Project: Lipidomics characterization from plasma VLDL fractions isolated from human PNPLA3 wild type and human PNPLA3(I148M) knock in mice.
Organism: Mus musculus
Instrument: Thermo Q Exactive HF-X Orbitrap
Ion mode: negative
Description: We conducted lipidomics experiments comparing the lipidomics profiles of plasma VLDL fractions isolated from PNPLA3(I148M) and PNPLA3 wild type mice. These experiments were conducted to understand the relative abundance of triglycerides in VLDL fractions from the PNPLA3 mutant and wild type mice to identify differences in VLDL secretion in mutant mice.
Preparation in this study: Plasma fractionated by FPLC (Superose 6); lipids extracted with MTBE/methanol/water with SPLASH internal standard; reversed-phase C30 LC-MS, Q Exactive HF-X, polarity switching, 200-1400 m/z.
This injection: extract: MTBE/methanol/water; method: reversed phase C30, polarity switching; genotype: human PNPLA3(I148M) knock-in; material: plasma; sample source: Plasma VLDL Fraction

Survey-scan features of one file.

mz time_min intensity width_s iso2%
244.107 22.38 9.5e4 88 -
679.662 22.38 8.6e4 4 -
303.131 22.38 8.2e4 4 -
737.581 22.38 8.0e4 31 -
604.851 22.38 7.2e4 11 -
727.601 22.38 7.1e4 9 -
344.091 22.39 1.3e5 12 -
492.856 22.39 1.1e5 15 -
249.120 22.39 9.3e4 22 -
243.117 22.39 8.9e4 11 -
219.098 22.39 7.5e4 22 -
467.948 22.41 1.0e5 13 -
378.919 22.41 9.3e4 7 -
221.154 22.41 8.5e4 26 -
426.985 22.41 8.4e4 10 -
710.651 22.42 7.2e4 6 -
570.890 22.44 1.2e5 19 -
386.130 22.45 1.0e5 7 -
249.023 22.47 1.1e5 9 -
707.693 22.48 9.6e4 23 -
835.813 22.48 9.0e4 8 -
456.898 22.48 8.1e4 7 -
200.919 22.48 8.1e4 21 -
371.169 22.48 6.9e4 7 -
578.871 22.48 6.0e4 4 -
814.602 22.50 1.6e5 69 -
751.718 22.51 1.4e5 55 -
212.911 22.51 8.9e4 5 -
863.843 22.51 8.2e4 5 -
506.897 22.52 1.8e5 118 -
426.951 22.52 1.1e5 17 -
208.049 22.52 6.7e4 8 -
248.949 22.54 1.9e5 7 -
538.861 22.54 1.8e5 53 -
586.838 22.54 9.8e4 20 -
213.099 22.54 7.3e4 10 -
486.424 22.55 8.5e4 9 -
586.903 22.55 8.4e4 5 -
248.827 22.57 1.2e5 19 -
227.115 22.57 9.8e4 14 -
229.108 22.57 8.8e4 13 -
229.937 22.58 6.8e4 9 -
237.088 22.58 5.1e4 4 -
597.546 22.60 1.5e5 56 -
779.749 22.60 1.0e5 46 -
439.889 22.60 9.2e4 10 -
891.874 22.60 7.4e4 9 -
454.435 22.60 6.4e4 6 -
613.566 22.60 6.4e4 5 -
294.179 22.61 1.2e5 32 -
247.094 22.61 1.1e5 27 -
542.486 22.61 1.1e5 12 -
594.963 22.64 9.2e4 18 -
490.859 22.64 8.4e4 5 -
752.722 22.64 8.1e4 6 -
269.140 22.66 1.0e5 8 -
593.589 22.66 9.6e4 5 -
486.424 22.69 8.8e4 4 -
334.998 22.69 6.3e4 4 -
696.659 22.70 1.2e5 72 -
371.169 22.70 9.2e4 10 -
835.812 22.70 8.1e4 4 -
625.577 22.71 9.4e4 12 -
556.872 22.71 9.3e4 13 -
620.864 22.71 8.1e4 11 -
714.625 22.73 8.3e4 6 -
224.874 22.74 2.0e5 42 -
772.958 22.74 1.9e5 56 -
262.989 22.74 1.4e5 18 -
472.936 22.74 1.3e5 36 -
249.150 22.74 1.2e5 32 -
719.587 22.74 1.1e5 37 -
854.962 22.74 9.9e4 11 -
653.608 22.74 9.3e4 15 -
536.864 22.76 1.7e5 44 -
852.964 22.76 1.2e5 57 -
300.132 22.76 1.1e5 7 -
264.095 22.76 1.1e5 10 -
244.107 22.76 1.1e5 176 -
276.104 22.76 9.6e4 13 -
400.109 22.76 9.3e4 14 -
229.131 22.76 8.2e4 11 -
315.143 22.76 8.1e4 15 -
237.088 22.76 7.7e4 20 -
329.158 22.77 1.8e5 5 -
264.934 22.77 1.7e5 6 -
511.474 22.77 1.7e5 15 -
439.889 22.77 1.3e5 17 -
539.505 22.77 1.2e5 10 -
296.890 22.77 1.2e5 8 -
341.108 22.77 1.1e5 4 -
468.897 22.77 1.0e5 5 -
414.985 22.77 1.0e5 7 -
1029.872 22.77 8.9e4 9 -
407.145 22.77 8.3e4 9 -
397.369 22.79 1.9e5 11 -
649.652 22.79 1.9e5 9 -
325.185 22.79 1.8e5 24 -
376.904 22.79 1.8e5 4 -
402.985 22.79 1.7e5 6 -
428.102 22.79 1.6e5 11 -
621.620 22.79 1.6e5 12 -
301.077 22.79 1.5e5 10 -
579.573 22.79 1.5e5 15 -
257.939 22.79 1.5e5 73 -
578.869 22.79 1.4e5 11 -
273.121 22.79 1.3e5 29 -
595.568 22.79 1.3e5 8 -
713.621 22.79 1.3e5 28 -
586.838 22.79 1.1e5 9 -
402.885 22.79 1.1e5 5 -
507.877 22.79 1.0e5 14 -
432.866 22.79 9.6e4 7 -
247.795 22.79 9.3e4 47 -
565.557 22.80 1.9e5 11 -
310.931 22.80 1.9e5 6 -
314.109 22.80 1.9e5 9 -
483.442 22.80 1.9e5 14 -
421.942 22.80 1.9e5 8 -
308.916 22.80 1.9e5 7 -
455.411 22.80 1.9e5 11 -
253.089 22.80 1.8e5 8 -
346.998 22.80 1.8e5 6 -
446.906 22.80 1.7e5 10 -
489.930 22.80 1.7e5 6 -
705.714 22.80 1.7e5 9 -
204.970 22.80 1.7e5 11 -
469.914 22.80 1.6e5 7 -
414.125 22.80 1.6e5 11 -
367.907 22.80 1.6e5 13 -
567.537 22.80 1.6e5 6 -
514.894 22.80 1.6e5 4 -
593.589 22.80 1.5e5 21 -
623.599 22.80 1.5e5 8 -
535.936 22.80 1.4e5 8 -
257.126 22.80 1.4e5 8 -
651.631 22.80 1.4e5 6 -
386.130 22.80 1.3e5 27 -
679.662 22.80 1.3e5 12 -
401.926 22.80 1.3e5 13 -
304.127 22.80 1.2e5 8 -
470.973 22.80 1.2e5 4 -
334.998 22.80 1.2e5 4 -
364.878 22.80 1.2e5 3 -
294.953 22.80 1.2e5 12 -
325.035 22.80 1.2e5 5 -
525.906 22.80 1.2e5 5 -
719.730 22.80 1.1e5 6 -
208.049 22.80 1.0e5 11 -
267.011 22.80 1.0e5 14 -
342.054 22.80 1.0e5 8 -
462.323 22.80 9.9e4 4 -
530.934 22.80 8.6e4 11 -
500.854 22.80 8.2e4 5 -
550.880 22.82 1.7e5 25 -
707.693 22.82 1.7e5 9 -
331.113 22.82 1.4e5 11 -
343.926 22.82 1.4e5 5 -
399.150 22.82 1.1e5 11 -
444.892 22.82 1.1e5 8 -
492.856 22.82 1.1e5 23 -
290.111 22.82 1.0e5 16 -
537.901 22.82 8.9e4 6 -
327.093 22.82 8.5e4 3 -
303.132 22.82 8.3e4 16 -
455.152 22.83 1.7e5 19 -
743.596 22.83 1.6e5 33 -
218.078 22.83 1.6e5 193 -
540.858 22.83 1.4e5 31 -
691.698 22.83 1.2e5 17 -
400.910 22.83 1.1e5 7 -
733.745 22.83 1.1e5 5 -
538.961 22.83 1.0e5 10 -
341.158 22.83 1.0e5 32 -
466.944 22.83 1.0e5 18 -
383.353 22.83 9.7e4 18 -
219.098 22.83 8.0e4 12 -
279.121 22.83 8.0e4 7 -
292.090 22.85 1.4e5 23 -
522.911 22.85 1.1e5 32 -
494.853 22.85 1.0e5 8 -
213.099 22.85 9.6e4 19 -
503.907 22.85 6.7e4 7 -
471.405 22.86 1.7e5 8 -
212.911 22.86 1.4e5 7 -
458.895 22.86 1.2e5 42 -
854.961 22.86 1.0e5 4 -
500.906 22.88 1.3e5 88 -
294.179 22.88 1.3e5 128 -
229.050 22.88 9.2e4 7 -
375.164 22.88 8.1e4 11 -
594.963 22.89 1.3e5 12 -
225.897 22.89 1.1e5 55 -
269.140 22.89 9.8e4 7 -
779.749 22.89 7.7e4 7 -
384.948 22.92 1.2e5 147 -
572.887 22.92 6.5e4 4 -
236.930 22.93 1.2e5 38 -
807.780 22.93 9.6e4 5 -
426.985 22.93 9.6e4 23 -
255.110 22.95 1.1e5 11 -
466.945 22.95 9.9e4 24 -
229.108 22.95 8.5e4 38 -
793.629 22.95 8.5e4 24 -
413.091 22.96 1.9e5 21 -
358.086 22.96 9.8e4 8 -
212.911 22.98 1.3e5 11 -
570.890 22.98 1.0e5 7 -
315.082 22.98 1.0e5 9 -
401.926 22.98 6.3e4 11 -
863.844 22.99 8.9e4 14 -
584.906 22.99 6.1e4 5 -
346.872 23.01 1.6e5 12 -
724.690 23.01 1.5e5 11 -
248.826 23.01 1.1e5 9 -
511.474 23.01 1.1e5 18 -
250.964 23.02 1.0e5 11 -
723.687 23.04 1.9e5 81 -
598.549 23.05 8.7e4 6 -
542.855 23.05 7.9e4 11 -
570.517 23.05 7.4e4 12 -
446.906 23.05 6.3e4 10 -
625.578 23.07 9.3e4 10 -
249.023 23.07 9.2e4 9 -
570.890 23.07 8.3e4 9 -
514.922 23.07 7.3e4 6 -
266.910 23.07 6.5e4 10 -
586.838 23.08 1.1e5 11 -
496.482 23.08 9.2e4 12 -
249.150 23.10 8.5e4 12 -
572.887 23.10 8.1e4 19 -
663.667 23.10 6.9e4 4 -
514.454 23.11 1.2e5 47 -
253.089 23.11 1.2e5 5 -
835.812 23.11 8.2e4 12 -
365.135 23.11 7.6e4 18 -
201.113 23.11 6.9e4 20 -
212.988 23.11 6.2e4 13 -
486.423 23.13 1.1e5 26 -
243.103 23.13 8.7e4 9 -
506.872 23.13 8.0e4 5 -
719.587 23.14 9.3e4 10 -
807.781 23.14 9.2e4 9 -
460.892 23.14 8.8e4 11 -
227.115 23.14 7.5e4 11 -
472.936 23.16 1.0e5 17 -
361.148 23.16 8.8e4 17 -
556.872 23.16 8.0e4 7 -
224.872 23.17 1.7e5 23 -
247.094 23.17 1.1e5 23 -
469.913 23.17 9.1e4 10 -
403.158 23.17 8.9e4 5 -
724.690 23.17 8.5e4 5 -
200.919 23.17 7.8e4 6 -
317.966 23.18 1.2e5 92 -
231.048 23.18 9.6e4 18 -
300.976 23.18 8.2e4 11 -
372.127 23.18 8.0e4 7 -
508.894 23.18 7.4e4 7 -
427.156 23.20 1.2e5 9 -
426.951 23.20 1.0e5 28 -
219.098 23.20 8.6e4 8 -
301.525 23.21 7.5e4 13 -
202.918 23.21 6.3e4 6 -
378.919 23.23 9.0e4 12 -
375.164 23.24 1.1e5 25 -
578.870 23.24 9.3e4 12 -
621.620 23.24 7.8e4 11 -
606.849 23.26 8.8e4 15 -
472.911 23.26 8.2e4 8 -
514.922 23.27 1.1e5 31 -
249.023 23.27 9.5e4 4 -
454.436 23.27 7.1e4 9 -
442.895 23.29 1.3e5 71 -
248.730 23.29 1.3e5 89 -
727.601 23.29 8.3e4 12 -
567.536 23.29 7.1e4 5 -
248.949 23.30 1.9e5 5 -
752.721 23.32 1.1e5 8 -
255.110 23.32 5.9e4 9 -
250.981 23.33 1.2e5 95 -
863.844 23.33 8.7e4 8 -
257.939 23.34 1.2e5 24 -
535.935 23.34 6.1e4 20 -
514.455 23.36 1.1e5 41 -
653.609 23.36 1.1e5 32 -
485.162 23.36 9.5e4 11 -
529.472 23.37 9.3e4 25 -
807.781 23.37 9.1e4 12 -
249.214 23.37 8.2e4 4 -
454.435 23.37 7.2e4 11 -
719.587 23.39 1.1e5 11 -
439.889 23.39 8.9e4 24 -
230.041 23.39 8.5e4 46 -
542.855 23.40 1.1e5 22 -
301.528 23.40 7.1e4 18 -
361.148 23.42 1.2e5 6 -
458.895 23.42 9.7e4 27 -
756.945 23.42 8.4e4 14 -
331.113 23.42 8.0e4 5 -
457.389 23.43 1.6e5 33 -
511.474 23.43 1.0e5 36 -
371.169 23.43 1.0e5 32 -
399.150 23.43 8.0e4 12 -
522.911 23.45 8.8e4 18 -
835.812 23.45 8.0e4 14 -
267.011 23.45 7.9e4 5 -
584.841 23.45 7.3e4 10 -
578.869 23.46 1.1e5 11 -
269.140 23.46 1.0e5 40 -
440.419 23.46 9.7e4 16 -
572.887 23.46 9.5e4 5 -
315.142 23.46 9.4e4 10 -
482.466 23.46 8.7e4 13 -
421.942 23.46 8.6e4 22 -
255.110 23.46 6.6e4 9 -
249.009 23.48 1.7e5 13 -
229.050 23.48 1.5e5 19 -
779.749 23.48 1.4e5 136 -
586.838 23.48 1.2e5 39 -
224.876 23.49 1.5e5 8 -
249.150 23.49 1.1e5 22 -
378.918 23.51 9.3e4 19 -
427.156 23.51 9.0e4 6 -
468.451 23.51 8.8e4 24 -
262.990 23.51 8.6e4 30 -
539.505 23.51 8.5e4 14 -
247.094 23.52 1.2e5 31 -
863.842 23.52 8.7e4 4 -
525.471 23.52 8.4e4 5 -
317.082 23.52 7.7e4 9 -
236.106 23.53 1.1e5 81 -
243.103 23.56 1.1e5 31 -
384.083 23.56 9.9e4 24 -
456.898 23.56 7.3e4 6 -
490.859 23.56 6.2e4 13 -
594.964 23.58 1.1e5 54 -
253.089 23.58 9.5e4 30 -
249.214 23.58 9.4e4 9 -
510.883 23.58 9.1e4 10 -
508.894 23.58 8.5e4 10 -
358.088 23.58 8.5e4 10 -
426.985 23.58 8.2e4 48 -
506.873 23.58 7.9e4 15 -
286.116 23.59 9.4e4 12 -
365.135 23.59 8.9e4 8 -
385.134 23.59 8.6e4 12 -
248.937 23.61 1.8e5 8 -
891.874 23.61 1.3e5 9 -
588.836 23.61 1.0e5 23 -
737.582 23.61 9.9e4 7 -
557.503 23.61 9.9e4 17 -
258.121 23.61 8.5e4 4 -
402.985 23.61 7.1e4 7 -
568.892 23.61 6.8e4 12 -
585.535 23.61 6.4e4 7 -
276.104 23.62 1.1e5 5 -
724.690 23.62 1.0e5 35 -
247.795 23.62 9.7e4 8 -
572.888 23.62 8.8e4 12 -
264.934 23.62 7.5e4 7 -
257.126 23.64 1.1e5 23 -
250.160 23.64 9.4e4 38 -
551.541 23.65 1.2e5 29 -
367.907 23.65 1.2e5 62 -
314.109 23.65 1.1e5 10 -
426.951 23.67 1.1e5 45 -
331.113 23.67 9.0e4 5 -
556.872 23.67 8.0e4 23 -
713.621 23.68 1.1e5 16 -
303.132 23.68 7.0e4 11 -
231.048 23.70 1.3e5 24 -
243.060 23.70 1.1e5 58 -
852.964 23.70 9.7e4 22 -
863.843 23.70 7.7e4 5 -
529.471 23.71 8.5e4 14 -
333.938 23.71 8.1e4 12 -
762.602 23.72 1.7e5 174 -
262.124 23.72 1.2e5 36 -
570.890 23.72 1.1e5 24 -
807.781 23.72 9.1e4 10 -
229.937 23.72 8.8e4 14 -
241.094 23.74 1.5e5 25 -
219.098 23.75 7.0e4 4 -
469.914 23.75 5.6e4 6 -
719.587 23.77 9.7e4 13 -
202.918 23.77 9.4e4 21 -
317.083 23.77 8.5e4 7 -
763.606 23.77 8.3e4 12 -
400.109 23.77 8.2e4 4 -
482.466 23.77 7.7e4 12 -
756.946 23.78 1.1e5 18 -
213.099 23.78 9.6e4 45 -
325.034 23.78 9.6e4 10 -
365.135 23.78 8.3e4 8 -
702.588 23.80 9.7e4 7 -
496.483 23.80 7.4e4 7 -
489.930 23.80 7.1e4 5 -
840.946 23.80 6.8e4 10 -
249.009 23.81 1.8e5 9 -
